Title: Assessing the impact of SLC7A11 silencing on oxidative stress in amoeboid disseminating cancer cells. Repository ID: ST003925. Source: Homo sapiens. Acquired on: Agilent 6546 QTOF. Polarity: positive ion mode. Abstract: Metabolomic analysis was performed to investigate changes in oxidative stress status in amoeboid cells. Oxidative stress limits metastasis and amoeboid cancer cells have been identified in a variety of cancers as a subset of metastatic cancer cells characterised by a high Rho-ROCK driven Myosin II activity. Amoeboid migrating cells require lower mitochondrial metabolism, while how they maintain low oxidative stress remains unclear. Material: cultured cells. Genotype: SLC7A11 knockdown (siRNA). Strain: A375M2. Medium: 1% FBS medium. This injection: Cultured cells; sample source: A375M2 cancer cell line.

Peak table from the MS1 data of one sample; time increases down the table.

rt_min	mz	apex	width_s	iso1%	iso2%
10.76	301.111	9.4e3	6	-	-
10.76	471.057	8.8e3	5	-	-
10.76	833.465	6.8e3	4	-	-
10.76	334.114	6.3e3	4	-	-
10.76	822.308	6.0e3	11	-	-
10.76	197.008	5.7e3	4	-	-
10.76	822.368	5.5e3	7	-	-
10.76	764.783	5.5e3	18	-	-
10.76	815.600	4.8e3	7	-	-
10.77	230.046	1.3e4	13	-	-
10.77	896.958	6.7e3	7	-	-
10.77	996.395	5.7e3	10	-	-
10.77	996.500	5.5e3	8	-	-
10.77	873.698	4.9e3	9	-	-
10.79	382.102	1.3e4	5	-	-
10.79	265.103	8.6e3	12	-	-
10.79	327.118	6.3e3	13	-	-
10.79	815.515	5.6e3	8	-	-
10.84	260.184	1.2e4	4	-	-
10.84	450.240	1.1e4	4	-	-
10.84	273.083	5.1e3	4	-	-
10.84	414.839	5.0e3	20	-	-
10.86	214.926	1.5e4	10	-	-
10.91	876.338	1.4e4	12	-	-
10.92	920.101	1.6e4	12	51	-
10.92	968.264	1.3e4	9	-	-
10.92	1022.391	1.2e4	8	73	-
10.92	1082.236	1.2e4	7	-	-
10.92	968.643	1.1e4	12	87	-
10.92	969.686	1.1e4	5	-	-
10.92	919.910	1.1e4	8	-	-
10.92	876.291	1.1e4	12	-	-
10.92	920.259	1.0e4	6	-	-
10.92	1082.357	9.7e3	10	-	-
10.92	1149.816	9.6e3	10	-	-
10.92	921.202	9.5e3	8	-	-
10.92	919.851	9.2e3	7	-	-
10.92	1082.060	9.1e3	9	-	-
10.92	1082.122	8.9e3	10	-	-
10.92	1023.234	8.2e3	11	-	-
10.92	969.419	7.6e3	12	-	-
10.92	968.553	7.2e3	9	-	-
10.92	978.678	7.1e3	7	-	-
10.92	800.264	6.6e3	9	-	-
10.94	701.488	1.8e4	5	-	-
10.94	209.090	1.6e4	5	-	-
10.94	920.159	1.5e4	15	64	-
10.94	968.479	1.5e4	13	71	-
10.94	968.372	1.5e4	13	-	-
10.94	101.070	1.4e4	4	-	-
10.94	301.111	1.4e4	4	-	-
10.94	920.008	1.3e4	11	59	65
10.94	920.057	1.3e4	12	49	-
10.94	1022.002	1.3e4	16	98	-
10.94	919.952	1.3e4	5	59	-
10.94	968.327	1.2e4	14	-	-
10.94	969.532	1.1e4	20	-	-
10.94	968.680	1.1e4	10	-	-
10.94	919.898	1.1e4	6	-	-
10.94	1023.446	9.9e3	14	-	-
10.94	115.086	9.7e3	4	-	-
10.94	836.640	9.7e3	7	-	-
10.94	969.579	8.9e3	8	-	-
10.94	876.196	8.5e3	7	-	-
10.94	1031.881	8.4e3	9	-	-
10.94	1149.946	8.4e3	6	-	-
10.94	877.439	7.7e3	10	-	-
10.94	1023.335	7.6e3	12	-	-
10.94	1032.005	7.1e3	8	-	-
10.96	1022.057	1.5e4	9	-	-
10.96	1022.170	1.4e4	11	53	-
10.96	1082.293	1.3e4	7	-	-
10.96	876.388	1.2e4	10	79	-
10.96	1082.245	1.2e4	11	-	-
10.96	1082.178	1.1e4	10	-	-
10.96	968.437	1.0e4	11	-	-
10.96	919.807	9.1e3	8	-	-
10.96	1082.469	8.8e3	12	-	-
10.96	144.064	8.8e3	4	-	-
10.96	1092.533	8.2e3	6	-	-
10.96	836.457	8.2e3	7	-	-
10.96	921.305	7.7e3	7	-	-
10.96	1022.447	7.5e3	5	-	-
10.96	920.249	7.3e3	11	-	-
10.96	876.097	7.0e3	4	167	-
10.96	977.469	6.9e3	7	-	-
10.96	876.482	6.8e3	7	-	-
10.97	968.425	1.6e4	11	-	-
10.97	968.629	1.5e4	7	-	-
10.97	1022.116	1.3e4	14	-	-
10.97	920.207	1.3e4	10	-	-
10.97	1023.501	1.1e4	15	-	-
10.97	1021.951	1.0e4	5	153	-
10.97	969.738	9.7e3	12	-	-
10.97	968.224	8.6e3	8	91	-
10.97	1022.267	8.4e3	11	85	-
10.97	1023.559	8.1e3	11	-	-
10.97	930.816	7.9e3	6	-	-
10.97	1084.365	7.0e3	7	-	-
10.97	979.054	6.9e3	4	-	-
10.99	1022.227	1.5e4	11	-	-
10.99	968.582	1.2e4	16	53	-
10.99	1008.388	9.1e3	4	-	-
10.99	1010.136	8.9e3	5	-	-
10.99	1022.303	7.8e3	5	-	-
10.99	927.745	7.3e3	9	-	-
10.99	930.896	7.2e3	8	-	-
10.99	1030.279	7.1e3	11	-	-
10.99	1149.683	7.1e3	7	-	-
10.99	931.783	5.9e3	17	-	-
11.01	968.383	1.4e4	5	-	-
11.01	919.959	9.8e3	10	-	-
11.01	877.292	8.6e3	8	-	-
11.01	1022.511	8.6e3	14	-	-
11.01	968.207	7.9e3	7	162	-
11.01	974.792	6.0e3	5	-	-
11.02	195.111	1.5e4	5	-	-
11.02	277.113	1.1e4	4	-	-
11.02	974.902	9.0e3	13	-	-
11.02	921.252	7.8e3	11	-	-
11.02	922.157	6.4e3	14	-	-
11.02	1012.058	6.1e3	4	-	-
11.04	430.240	2.5e4	5	-	-
11.04	1029.174	8.9e3	19	-	-
11.04	1030.226	7.9e3	7	-	-
11.04	975.064	7.5e3	8	-	-
11.04	974.844	7.1e3	9	-	-
11.04	977.626	6.9e3	15	-	-
11.06	976.219	6.9e3	9	-	-
11.06	1028.952	6.4e3	6	104	-
11.07	970.847	9.2e3	21	83	-
11.07	975.117	8.3e3	11	-	-
11.07	1089.708	6.1e3	12	-	-
11.09	922.006	1.0e4	11	-	-
11.09	970.740	9.7e3	19	-	-
11.09	1029.062	9.0e3	15	-	-
11.09	970.790	8.9e3	31	81	-
11.09	968.471	8.9e3	8	-	-
11.09	922.360	8.5e3	11	-	-
11.09	975.010	8.2e3	6	-	-
11.09	922.205	7.9e3	11	-	-
11.09	972.001	7.7e3	8	-	-
11.09	974.955	7.3e3	14	-	-
11.09	922.257	6.5e3	8	-	-
11.09	1096.699	6.2e3	7	-	-
11.09	1028.671	6.1e3	8	-	-
11.09	372.868	5.4e3	8	-	-
11.11	1024.509	1.1e4	26	-	-
11.11	1029.226	8.7e3	11	-	-
11.11	882.442	8.1e3	8	-	-
11.11	1084.827	8.0e3	20	-	-
11.11	923.256	7.8e3	11	-	-
11.11	923.348	6.4e3	11	-	-
11.12	921.998	1.2e4	28	-	-
11.12	1024.560	1.1e4	7	-	-
11.12	879.526	1.0e4	7	-	-
11.12	942.550	9.9e3	15	-	-
11.12	1084.648	9.8e3	13	-	-
11.12	970.635	9.1e3	24	69	-
11.12	972.236	8.9e3	7	96	-
11.12	942.265	8.3e3	5	-	-
11.12	1099.480	8.1e3	4	-	-
11.12	1015.060	7.9e3	9	-	-
11.12	1014.897	7.5e3	8	-	-
11.12	1152.447	7.1e3	5	-	-
11.12	1084.886	7.0e3	15	-	-
11.12	878.243	6.9e3	11	-	-
11.12	972.104	6.7e3	5	-	-
11.12	396.893	6.7e3	28	-	-
11.12	923.307	6.5e3	8	-	-
11.12	972.950	6.5e3	10	-	-
11.14	970.691	1.1e4	13	-	-
11.14	1024.610	1.0e4	13	-	-
11.14	942.412	1.0e4	10	-	-
11.14	1084.587	9.3e3	10	-	-
11.14	972.118	8.2e3	10	-	-
11.14	1024.391	8.1e3	19	-	-
11.14	1034.505	8.0e3	8	-	-
11.14	1031.619	7.8e3	7	-	-
11.14	1084.710	7.6e3	15	-	-
11.14	972.487	7.2e3	7	-	-
11.14	1152.380	7.1e3	10	-	-
11.14	1034.291	6.0e3	10	-	-
11.14	1016.665	5.9e3	6	-	-
11.14	994.618	5.2e3	6	-	-
11.16	879.651	1.0e4	11	-	-
11.16	1024.448	9.1e3	20	-	-
11.16	1024.828	8.8e3	16	-	-
11.16	970.481	8.6e3	8	-	-
11.16	970.532	8.5e3	23	-	-
11.16	1084.765	7.7e3	8	-	-
11.16	926.351	7.5e3	6	-	-
11.16	1084.999	7.4e3	7	-	-
11.16	878.431	6.3e3	8	-	-
11.17	214.926	1.2e4	17	-	-
11.17	879.721	9.0e3	5	-	-
11.17	879.580	7.3e3	7	-	-
11.17	1024.463	6.7e3	8	-	-
11.17	878.335	6.5e3	14	-	-
11.17	1024.214	6.0e3	5	-	-
11.17	1031.832	5.6e3	14	-	-
11.19	978.689	7.0e3	6	-	-
11.19	1031.439	6.0e3	13	-	-
11.19	1033.938	5.1e3	15	-	-
11.21	1034.171	7.7e3	13	-	-
11.21	928.704	5.8e3	10	-	-
11.21	1031.190	5.7e3	8	-	-
11.22	288.178	1.2e4	4	-	-
11.22	169.095	8.8e3	4	-	-
11.22	1031.671	8.1e3	8	-	-
11.22	1031.888	7.7e3	17	-	-
11.22	1014.736	6.0e3	7	-	-
11.22	884.634	5.6e3	14	-	-
11.22	1089.589	5.5e3	8	-	-
11.22	977.420	5.5e3	7	-	-
11.24	986.685	6.1e3	10	-	-
11.24	374.913	5.8e3	29	-	-
11.24	928.605	5.6e3	14	-	-
11.24	1084.540	5.1e3	11	-	-
11.26	297.085	1.0e4	5	-	-
11.26	120.080	6.0e3	6	-	-
11.26	1031.784	5.2e3	8	-	-
11.26	1022.288	5.1e3	6	-	-
11.26	972.065	4.9e3	9	-	-
11.27	1024.617	8.0e3	11	-	-
11.27	1031.727	6.6e3	6	-	-
11.29	1034.066	5.4e3	10	-	-
11.31	353.114	1.1e4	8	-	-
11.31	174.057	7.8e3	5	-	-
11.31	1031.501	5.7e3	9	-	-
11.32	386.129	1.2e4	5	-	-
11.34	977.218	6.4e3	14	-	-
11.34	109.942	6.2e3	34	-	-
11.36	360.198	1.8e4	4	-	-
11.36	1029.099	5.2e3	9	-	-
11.37	352.123	1.4e4	4	-	-
11.37	132.080	1.1e4	5	-	-
11.37	146.059	9.1e3	6	-	-
11.37	158.083	6.4e3	4	-	-
11.39	1021.999	4.8e3	6	-	-
11.41	434.842	2.0e4	23	-	-
11.41	456.824	1.2e4	21	-	-
11.41	304.884	7.7e3	23	-	-
11.41	236.908	6.3e3	24	-	-
11.41	414.837	5.0e3	13	-	-
11.41	200.928	4.9e3	15	-	-
11.42	566.841	1.8e4	14	-	-
11.42	196.915	1.3e4	29	-	-
11.42	242.915	1.2e4	10	-	-
11.42	450.807	1.2e4	13	-	-
11.42	610.803	1.0e4	22	-	-
11.42	282.891	8.6e3	27	-	-
11.42	626.768	7.9e3	21	-	-
11.42	376.891	7.1e3	33	-	-
11.42	102.942	7.0e3	25	-	-
11.42	418.875	6.9e3	32	-	-
11.42	252.863	6.6e3	16	-	-
11.42	648.749	6.4e3	12	-	-
11.42	398.872	5.2e3	16	-	-
11.42	670.733	5.1e3	10	-	-
11.42	472.789	5.1e3	6	-	-
11.42	780.749	5.0e3	10	-	-
11.44	374.902	1.4e4	23	-	-
11.44	140.949	1.2e4	128	-	-
11.44	372.868	1.2e4	14	-	-
11.44	258.880	1.1e4	26	-	-
11.44	352.932	8.2e3	9	-	-
11.44	136.930	7.9e3	31	-	-
11.44	326.866	7.7e3	9	-	-
11.44	264.896	7.6e3	11	-	-
11.44	410.815	7.1e3	16	-	-
11.44	632.784	7.1e3	28	-	-
11.44	440.857	6.7e3	24	-	-
11.44	180.062	5.1e3	5	-	-
11.44	824.708	5.0e3	8	-	-
11.44	110.008	4.8e3	10	-	-
11.46	396.884	7.3e3	9	-	-
11.46	394.850	6.7e3	24	-	-
11.46	654.765	5.5e3	11	-	-
11.46	218.909	5.4e3	13	-	-
11.47	100.963	4.9e3	8	-	-
11.49	169.096	2.0e4	6	-	-
11.49	239.965	9.2e3	35	-	-
11.49	596.009	8.6e3	5	-	-
11.49	604.788	8.3e3	32	-	-
11.49	580.044	7.7e3	5	-	-
11.49	771.969	7.0e3	6	-	-
11.49	136.041	6.5e3	4	-	-
11.49	536.081	6.3e3	5	-	-
11.49	318.109	5.3e3	5	-	-
11.51	574.028	2.5e4	5	24	-
11.51	218.888	1.0e4	35	-	-
11.51	749.990	9.1e3	5	-	-
11.51	118.946	7.2e3	14	-	-
11.51	558.056	6.7e3	4	-	-
11.51	127.085	5.9e3	4	-	-
11.51	440.860	5.6e3	11	-	-
11.51	396.896	5.5e3	17	-	-
11.51	444.071	5.1e3	4	-	-
11.52	445.359	1.9e4	5	-	-
11.52	214.926	1.6e4	10	-	-
11.52	249.155	1.0e4	14	-	-
11.52	295.068	8.5e3	5	-	-
11.56	240.147	1.7e4	4	-	-
11.56	144.079	9.5e3	4	-	-
11.56	505.040	7.6e3	4	-	-
11.57	130.064	2.1e4	5	-	-
11.57	132.080	1.6e4	5	-	-
11.57	103.053	1.5e4	6	-	-
11.57	158.082	1.3e4	5	-	-
11.57	117.056	1.0e4	4	-	-
11.57	104.048	9.2e3	4	-	-
11.57	146.059	8.7e3	5	-	-
11.57	115.053	7.3e3	4	-	-
11.57	263.137	6.9e3	4	-	-
11.69	275.103	1.6e4	5	-	-
11.71	986.401	1.1e4	7	-	-
11.71	986.231	9.6e3	8	-	-
11.71	1071.442	9.2e3	12	-	-
11.71	910.681	9.0e3	6	-	-
11.71	912.368	9.0e3	5	-	-
11.72	986.317	1.2e4	5	-	-
11.72	988.231	1.1e4	6	-	-
11.72	910.602	1.1e4	7	-	-
11.72	1071.366	9.0e3	12	-	-
11.72	912.213	8.5e3	5	-	-
11.72	990.566	6.8e3	7	-	-
11.72	990.485	6.3e3	10	-	-
11.74	986.484	1.3e4	7	-	-
11.74	910.525	1.0e4	5	-	-
11.74	345.185	9.9e3	13	-	-
11.74	1074.939	8.3e3	10	-	-
11.74	992.570	8.2e3	8	-	-
11.74	1074.862	7.8e3	14	-	-
11.74	1168.767	7.7e3	8	-	-
11.74	992.493	7.5e3	11	-	-
11.74	1172.575	6.8e3	11	-	-
11.74	988.054	6.7e3	6	-	-
11.74	1071.284	6.6e3	5	121	-
11.74	992.796	5.6e3	10	-	-
11.76	1073.196	9.8e3	13	-	-
11.76	1073.024	7.6e3	11	100	-
11.76	1076.524	6.9e3	8	-	-
11.76	1073.115	6.7e3	14	103	-
11.76	1075.708	6.6e3	8	-	-
11.76	1170.666	6.3e3	6	-	-
11.77	1170.934	8.0e3	12	-	-
11.77	1071.530	7.7e3	13	-	-
11.77	989.113	6.8e3	10	-	-
11.77	1170.575	6.8e3	8	-	-
11.79	339.204	1.3e4	4	-	-
11.79	1170.853	6.8e3	11	-	-
11.81	1022.652	6.1e3	10	-	-
11.86	239.087	1.4e4	4	-	-
11.87	134.070	1.3e4	5	-	-
11.87	196.915	6.9e3	7	-	-
11.91	186.056	2.0e4	7	-	-
11.91	1050.377	9.3e3	9	-	-
11.93	1122.983	1.6e4	5	115	-
11.93	1051.675	1.6e4	8	-	-
11.93	1203.413	1.4e4	8	-	-
11.93	1053.110	1.3e4	5	-	-
11.93	1203.203	1.3e4	8	-	-
11.93	1201.484	1.2e4	8	151	-
11.93	1202.981	1.0e4	6	146	-
11.93	1292.217	1.0e4	6	-	-
11.93	1126.185	1.0e4	6	-	-
11.93	1294.374	1.0e4	6	-	-
11.93	1203.573	1.0e4	6	-	-
11.93	988.815	9.1e3	8	-	-
11.93	1120.412	8.9e3	8	-	-
11.93	1215.839	8.7e3	10	-	-
11.93	1203.118	8.3e3	7	112	-
11.93	1212.771	7.9e3	4	-	-
11.93	1052.122	7.1e3	8	-	-
11.93	1065.038	7.0e3	10	-	-
11.93	990.807	6.1e3	8	-	-
11.94	1121.721	2.4e4	6	33	-
11.94	1051.740	2.3e4	6	-	-
11.94	1201.839	2.1e4	7	-	-
11.94	1200.276	2.0e4	6	-	-
11.94	1201.770	2.0e4	6	-	-
11.94	1200.202	2.0e4	6	-	-
11.94	1200.344	1.9e4	6	-	-
11.94	1200.133	1.9e4	5	-	-
11.94	1051.615	1.9e4	5	-	-
11.94	1050.364	1.9e4	7	-	-
11.94	1201.916	1.8e4	7	-	-
11.94	1051.805	1.8e4	5	68	-
11.94	1050.490	1.8e4	7	57	-
11.94	1121.654	1.8e4	6	103	-
11.94	1123.114	1.8e4	6	-	-
11.94	1050.302	1.7e4	6	-	-
11.94	1050.240	1.7e4	5	-	-
11.94	1051.553	1.7e4	6	-	-
11.94	1120.122	1.7e4	6	140	-
11.94	1200.059	1.6e4	7	81	-
11.94	1292.444	1.6e4	7	-	-
11.94	1121.528	1.5e4	6	127	-
11.94	1203.270	1.5e4	6	-	-
